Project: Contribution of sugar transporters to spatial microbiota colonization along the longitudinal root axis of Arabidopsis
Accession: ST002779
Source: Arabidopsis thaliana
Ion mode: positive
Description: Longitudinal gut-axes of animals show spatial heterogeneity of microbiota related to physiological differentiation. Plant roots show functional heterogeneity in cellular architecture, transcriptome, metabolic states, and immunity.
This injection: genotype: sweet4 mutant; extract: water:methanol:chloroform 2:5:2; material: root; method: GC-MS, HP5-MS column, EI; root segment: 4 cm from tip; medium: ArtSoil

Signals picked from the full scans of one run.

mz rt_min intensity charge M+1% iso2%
163.0 5.13 2.1e4 1 19 16
176.1 5.14 3.2e5 1 18 8
146.1 5.14 1.9e5 - - -
86.0 5.14 3.9e4 - - -
191.1 5.14 3.7e4 - - -
89.1 5.14 1.6e4 - - -
103.0 5.14 1.3e4 - - -
171.1 5.16 3.9e5 1 19 8
186.1 5.16 2.8e4 1 16 9
155.0 5.16 1.5e4 1 19 -
64.0 5.16 1.2e4 - - -
151.0 5.16 2.9e5 1 15 8
258.0 5.16 6.7e4 1 17 9
204.1 5.16 6.3e4 1 20 9
131.0 5.16 5.1e4 - - -
110.0 5.16 4.7e4 1 9 -
66.0 5.16 3.8e4 - - -
135.0 5.16 2.5e4 - - -
192.0 5.16 2.0e4 1 22 9
162.0 5.16 1.8e4 - - -
138.0 5.16 1.7e4 - - -
166.0 5.16 1.6e4 1 14 6
94.6 5.16 1.6e4 - - -
137.0 5.16 1.6e4 - - -
133.0 5.16 1.5e4 - - -
88.0 5.16 1.2e4 - - -
117.0 5.28 1.4e4 - - -
191.0 5.28 1.2e4 1 21 12
204.1 5.33 1.9e4 1 22 11
76.1 5.34 1.9e4 - - -
184.0 5.35 5.8e5 1 11 4
134.0 5.35 4.1e5 1 10 5
77.0 5.35 4.1e5 1 13 -
214.0 5.35 3.0e5 1 12 4
229.1 5.35 1.2e5 1 14 5
103.1 5.35 9.2e4 1 15 7
143.0 5.35 7.4e4 1 8 5
140.0 5.35 5.2e4 1 6 -
120.0 5.35 4.0e4 1 12 7
110.0 5.35 2.9e4 - - -
118.0 5.35 2.5e4 - - -
91.0 5.35 2.0e4 - - -
90.0 5.35 1.8e4 - - -
63.0 5.35 1.5e4 - - -
100.0 5.35 1.2e4 - - -
73.1 5.38 4.1e5 1 10 21
200.1 5.38 4.0e5 1 12 4
108.0 5.38 5.2e4 1 10 -
89.0 5.38 4.6e4 - - -
199.0 5.38 3.4e4 - - -
88.1 5.38 3.2e4 - - -
80.0 5.38 2.6e4 - - -
81.0 5.38 2.0e4 - - -
157.0 5.38 1.7e4 1 6 -
119.0 5.38 1.5e4 - - -
177.1 5.38 1.2e4 1 14 -
147.1 5.40 4.2e5 1 16 8
191.1 5.40 5.6e4 1 19 11
103.0 5.40 3.9e4 - - -
66.0 5.40 2.5e4 - - -
133.0 5.40 1.5e4 - - -
207.0 5.41 1.5e4 1 21 11
281.0 5.41 1.1e5 1 29 18
221.1 5.41 9.1e4 1 25 14
263.1 5.41 2.4e4 1 25 -
265.0 5.41 1.4e4 1 20 20
126.0 5.46 1.2e4 - - -
132.1 5.48 3.2e4 - - -
71.1 5.52 3.3e4 - - -
85.1 5.52 2.7e4 - - -
70.1 5.52 1.3e4 - - -
155.0 5.53 2.1e4 1 16 7
81.1 5.53 1.8e4 1 10 -
113.0 5.59 3.9e4 1 11 8
281.0 5.64 3.7e4 1 30 20
85.1 5.67 1.9e4 - - -
85.1 5.73 1.2e4 - - -
167.0 5.75 1.3e4 1 16 10
71.1 5.76 4.4e4 - - -
70.1 5.76 1.6e4 - - -
102.1 5.82 1.9e4 - - -
131.1 5.88 5.6e4 1 14 -
152.0 5.95 2.1e5 1 13 4
166.1 5.95 3.1e4 - - -
167.1 5.95 2.6e4 1 19 5
207.0 5.97 2.4e5 1 21 13
295.1 5.97 7.4e4 1 28 19
191.0 5.97 1.3e4 1 18 -
151.0 6.14 1.5e4 1 16 -
71.1 6.14 6.4e4 - - -
85.1 6.14 4.9e4 1 9 -
70.1 6.14 1.7e4 - - -
84.1 6.14 1.6e4 - - -
113.1 6.14 1.3e4 1 12 -
207.0 6.17 4.2e5 1 21 13
73.1 6.17 1.7e5 1 9 -
295.1 6.17 1.2e5 1 31 18
191.0 6.17 2.2e4 1 22 -
279.1 6.17 1.4e4 1 31 24
199.0 6.19 6.4e4 1 12 5
184.0 6.19 5.2e4 1 11 4
110.0 6.19 1.8e4 - - -
71.1 6.21 2.4e4 - - -
85.1 6.21 1.9e4 - - -
117.1 6.22 1.4e5 1 13 6
190.1 6.22 3.9e4 - - -
191.1 6.22 3.9e4 1 24 9
219.1 6.22 1.7e4 1 17 11
66.0 6.22 1.6e4 - - -
133.0 6.22 1.5e4 - - -
173.1 6.32 2.9e4 1 15 6
177.1 6.37 2.0e4 1 18 9
66.1 6.37 1.6e4 - - -
205.1 6.38 1.7e4 1 23 -
154.0 6.57 2.0e4 1 17 7
201.1 6.63 5.1e4 1 16 5
83.1 6.63 1.7e4 - - -
113.1 6.63 1.2e4 1 13 -
71.1 6.64 3.5e4 - - -
85.1 6.64 2.3e4 - - -
70.1 6.64 1.2e4 - - -
244.0 6.67 1.4e4 1 16 9
187.1 6.68 5.7e4 1 19 5
103.0 6.68 3.9e4 1 12 14
116.1 6.69 8.4e4 1 14 -
71.1 6.70 1.3e4 - - -
240.0 6.87 1.3e4 1 21 10
102.1 6.87 1.9e4 - - -
126.1 6.88 1.5e4 - - -
169.1 6.88 4.2e4 1 14 -
154.1 6.88 4.1e4 - - -
83.1 6.88 3.7e4 1 11 -
97.1 6.88 3.6e4 1 13 6
87.1 6.88 1.9e4 - - -
139.1 6.88 1.6e4 - - -
82.1 6.88 1.5e4 - - -
96.1 6.88 1.3e4 - - -
281.0 6.92 2.8e4 1 27 18
228.1 6.93 3.1e4 1 16 5
110.0 6.93 1.5e4 - - -
83.1 6.95 3.8e4 - - -
97.1 6.95 3.5e4 1 13 -
87.0 6.95 1.7e4 - - -
139.1 6.95 1.6e4 - - -
126.1 6.95 1.4e4 - - -
96.1 6.95 1.3e4 - - -
169.1 6.95 4.0e4 1 12 -
154.1 6.95 3.8e4 1 12 -
82.1 6.95 1.3e4 - - -
84.1 7.00 7.4e4 1 10 -
265.1 7.00 5.7e4 1 18 6
226.1 7.00 4.4e4 1 15 5
183.1 7.00 4.0e4 - - -
211.1 7.00 2.2e4 - - -
142.1 7.00 2.0e4 - - -
152.0 7.08 6.5e4 1 13 5
167.0 7.08 2.3e4 1 16 6
73.1 7.13 2.0e6 1 11 10
86.0 7.13 2.8e5 1 13 16
72.1 7.13 2.3e5 - - -
100.0 7.13 2.1e5 1 12 22
70.0 7.13 4.9e4 - - -
118.0 7.13 3.0e4 - - -
175.0 7.13 2.6e4 - - -
144.0 7.13 2.1e4 - - -
71.1 7.13 1.9e4 - - -
188.0 7.13 1.5e4 - - -
147.1 7.13 3.6e6 1 18 8
133.0 7.13 1.2e6 1 16 8
220.1 7.13 9.7e5 1 18 9
235.1 7.13 9.6e5 1 20 9
146.1 7.13 5.2e5 - - -
160.0 7.13 3.2e5 1 16 25
131.0 7.13 2.1e5 - - -
89.0 7.13 2.0e5 1 9 5
103.0 7.13 1.8e5 1 13 14
205.1 7.13 1.6e5 1 18 9
190.1 7.13 1.5e5 1 20 9
174.0 7.13 1.0e5 - - -
117.0 7.13 8.0e4 - - -
132.1 7.13 7.6e4 - - -
119.0 7.13 6.8e4 1 15 8
163.0 7.13 6.3e4 1 21 9
130.0 7.13 4.3e4 - - -
115.0 7.13 3.7e4 - - -
66.0 7.13 2.8e4 - - -
116.0 7.13 2.6e4 - - -
61.0 7.13 2.1e4 1 6 -
158.0 7.13 1.5e4 - - -
176.0 7.13 1.3e4 - - -
355.1 7.16 4.1e4 1 37 24
267.0 7.16 3.2e4 1 26 20
155.0 7.16 9.8e4 1 15 7
81.0 7.16 1.6e4 1 10 18
111.0 7.16 1.4e4 - - -
71.1 7.21 3.7e4 - - -
101.0 7.21 1.5e4 1 14 -
187.1 7.39 1.7e4 1 18 7
180.1 7.47 1.7e4 1 16 6
281.0 7.52 1.4e5 1 28 17
369.1 7.52 5.3e4 1 40 26
207.0 7.52 1.5e4 1 22 15
265.0 7.52 1.4e4 1 27 29
241.0 7.57 6.1e4 1 19 9
127.0 7.66 2.4e4 - - -
126.0 7.67 2.3e4 - - -
139.0 7.67 1.7e4 - - -
73.1 7.68 4.8e5 1 10 -
89.0 7.68 9.9e4 1 10 5
103.0 7.68 2.0e4 - - -
102.0 7.68 1.5e4 - - -
86.0 7.68 1.4e4 - - -
119.0 7.68 1.3e4 1 15 8
72.1 7.68 1.3e4 - - -
132.1 7.68 8.1e5 1 12 6
191.1 7.68 1.7e4 1 17 12
146.1 7.68 1.4e4 - - -
211.0 7.69 1.6e4 1 15 10
99.1 7.73 2.4e4 1 11 -
71.1 7.74 1.5e5 - - -
85.1 7.74 1.1e5 1 7 -
70.1 7.74 3.3e4 - - -
170.2 7.74 2.7e4 1 13 -
84.1 7.74 2.5e4 - - -
98.1 7.74 2.2e4 - - -
113.1 7.74 1.9e4 1 11 -
112.1 7.74 1.7e4 - - -
71.1 7.89 1.8e4 - - -
228.1 7.93 2.3e5 1 13 5
73.1 7.93 1.6e5 1 10 -
184.0 7.93 1.0e5 1 10 5
134.0 7.93 7.2e4 1 12 22
110.0 7.93 6.1e4 1 4 -
77.0 7.93 4.5e4 - - -
281.0 7.96 3.2e4 1 30 18
71.1 7.98 1.6e4 - - -
144.1 7.99 4.5e4 1 13 7
169.0 8.03 1.6e4 - - -
133.0 8.05 1.4e4 - - -
169.0 8.08 2.0e4 1 15 7
211.0 8.10 2.1e4 1 18 10
147.0 8.16 2.3e5 1 15 8
281.0 8.16 1.2e5 1 29 19
73.1 8.16 6.0e4 - - -
369.1 8.16 3.9e4 1 36 24
207.0 8.16 1.4e4 1 23 15
171.0 8.17 5.1e4 1 19 16
189.1 8.17 5.1e4 1 20 15
73.1 8.28 8.2e4 1 10 -
117.1 8.28 4.8e4 1 14 12
116.0 8.28 2.2e4 - - -
103.0 8.28 1.2e4 - - -
131.1 8.28 5.9e4 1 13 -
179.0 8.32 4.9e4 1 16 5
135.0 8.32 2.4e4 1 17 7
105.0 8.32 2.4e4 - - -
110.0 8.33 1.4e4 1 11 19
175.1 8.42 6.0e5 1 14 1
190.1 8.42 1.1e5 1 16 2
91.0 8.42 2.5e4 1 11 -
65.1 8.42 1.8e4 - - -
80.0 8.42 1.5e4 - - -
66.0 8.42 1.5e4 - - -
115.1 8.42 1.5e4 - - -
119.1 8.42 1.3e4 1 16 -
71.1 8.45 2.4e4 - - -
85.1 8.45 3.3e4 1 9 -
201.1 8.46 3.3e4 1 18 6
117.0 8.46 2.1e4 - - -
228.1 8.48 1.4e4 1 19 11
131.1 8.50 2.4e4 - - -
84.1 8.52 1.9e4 - - -
174.1 8.57 1.6e5 1 20 9
73.1 8.57 5.0e4 - - -
100.0 8.57 1.9e4 - - -
86.0 8.57 1.6e4 - - -
71.1 8.64 5.7e4 - - -
85.1 8.64 4.3e4 1 8 -
117.0 8.65 6.1e4 1 15 -
103.0 8.65 5.2e4 - - -
218.1 8.65 3.3e4 1 26 12
204.1 8.65 1.4e4 - - -
147.1 8.66 3.5e5 1 16 11
205.1 8.66 1.5e5 1 23 -
87.0 8.66 1.2e4 - - -
299.1 8.66 7.4e6 1 29 16
314.1 8.66 1.6e6 1 26 14
73.1 8.66 1.1e6 1 9 8
283.0 8.66 4.9e5 1 23 15
207.0 8.66 4.0e5 1 21 17
133.0 8.66 2.9e5 1 17 -
193.0 8.66 2.7e5 1 19 21
191.0 8.66 2.2e5 1 22 -
225.0 8.66 1.9e5 1 18 -
211.0 8.66 1.9e5 1 15 8
135.0 8.66 1.0e5 1 13 -
131.0 8.66 8.5e4 - - -
189.0 8.66 6.8e4 1 23 -
227.0 8.66 6.1e4 1 16 7
151.0 8.66 6.1e4 1 12 13
269.0 8.66 5.9e4 1 23 15
221.1 8.66 5.5e4 1 23 19
115.0 8.66 4.0e4 - - -
119.0 8.66 4.0e4 - - -
180.9 8.66 3.7e4 1 14 24
177.0 8.66 3.4e4 - - -
137.0 8.66 3.1e4 1 10 10
313.1 8.66 3.1e4 - - -
179.0 8.66 3.0e4 1 23 -
165.0 8.66 2.7e4 1 18 -
121.0 8.66 2.6e4 1 13 26
253.0 8.66 2.6e4 1 23 -
267.0 8.66 2.4e4 1 29 -
255.0 8.66 2.1e4 1 21 12
105.0 8.66 2.1e4 - - -
132.0 8.66 1.7e4 - - -
163.0 8.66 1.5e4 - - -
166.9 8.66 1.4e4 1 15 -
146.1 8.72 1.2e4 - - -
173.0 8.73 4.1e4 1 14 -
131.0 8.73 3.4e4 1 14 -
129.1 8.73 1.9e4 - - -
101.0 8.73 1.7e4 1 12 -
71.1 8.73 1.6e4 - - -
85.1 8.73 1.3e4 - - -
171.0 8.76 1.6e4 1 14 -
183.0 8.79 1.8e4 - - -
231.1 8.82 1.7e4 1 19 9
174.1 9.02 3.0e4 1 20 10
147.1 9.04 2.3e5 1 16 9
73.1 9.04 5.4e4 1 10 -
247.1 9.04 2.9e4 1 27 11
341.0 9.09 6.0e4 1 32 25
325.0 9.09 1.2e4 1 35 25
429.1 9.10 3.0e4 1 42 29
116.0 9.11 1.4e4 - - -
71.1 9.14 2.4e4 - - -
85.1 9.14 1.7e4 1 13 -
189.1 9.28 1.5e4 - - -
292.1 9.28 1.4e4 1 28 18
184.0 9.33 2.0e4 1 13 8
241.1 9.36 1.3e4 1 23 11
245.0 9.38 2.4e4 1 22 10
221.1 9.45 1.2e4 1 25 15
215.1 9.51 4.2e4 1 18 6
117.0 9.51 2.9e4 1 12 8
132.0 9.51 1.3e4 - - -
73.1 9.51 5.3e4 1 9 -
129.1 9.51 1.4e5 1 11 16
69.1 9.51 1.1e5 - - -
87.1 9.51 3.0e4 1 7 19
95.1 9.51 1.6e4 - - -
110.1 9.51 1.5e4 - - -
145.1 9.51 3.8e5 1 10 -
115.1 9.51 3.6e5 1 9 -
97.1 9.51 3.4e5 1 9 4
127.1 9.51 2.0e5 - - -
111.1 9.51 8.0e4 1 11 30
128.1 9.51 7.2e4 - - -
109.1 9.51 6.9e4 - - -
72.1 9.51 4.8e4 - - -
71.1 9.51 4.5e4 - - -
83.1 9.51 3.3e4 - - -
201.2 9.51 2.6e4 1 15 3
85.1 9.51 2.4e4 - - -
114.1 9.51 2.4e4 - - -
84.1 9.51 2.0e4 - - -
70.1 9.51 1.5e4 - - -
96.1 9.51 1.5e4 - - -
193.1 9.60 1.6e4 1 17 9
149.1 9.60 1.8e4 1 14 13
204.1 9.60 2.5e5 1 19 9
218.1 9.60 1.4e5 1 20 9
73.1 9.60 9.3e4 1 9 -
100.1 9.60 2.8e4 - - -
188.1 9.60 2.5e4 - - -
278.1 9.60 1.7e4 1 27 15
156.1 9.65 3.0e4 1 14 6
201.1 9.83 2.0e4 1 20 9
218.1 9.90 6.6e4 - - -
219.1 9.90 6.3e4 - - -
73.1 9.90 6.0e4 1 11 -
117.1 9.90 3.5e4 1 13 6
291.1 9.90 2.5e4 - - -
292.1 9.90 1.8e4 1 33 10
220.1 9.90 1.7e4 - - -
101.1 9.90 1.5e4 - - -
127.1 9.91 1.7e4 - - -
84.1 9.91 1.7e4 - - -
128.1 9.91 1.4e4 - - -
71.1 9.91 1.1e5 1 8 -
85.1 9.91 8.2e4 1 9 6
99.1 9.91 2.5e4 - - -
70.1 9.91 2.1e4 - - -
69.0 9.91 1.8e4 - - -
198.2 9.91 1.7e4 1 20 3
113.1 9.91 1.5e4 - - -
98.1 9.91 1.4e4 - - -
221.1 9.99 4.1e4 1 25 14
281.0 9.99 1.6e4 1 31 -
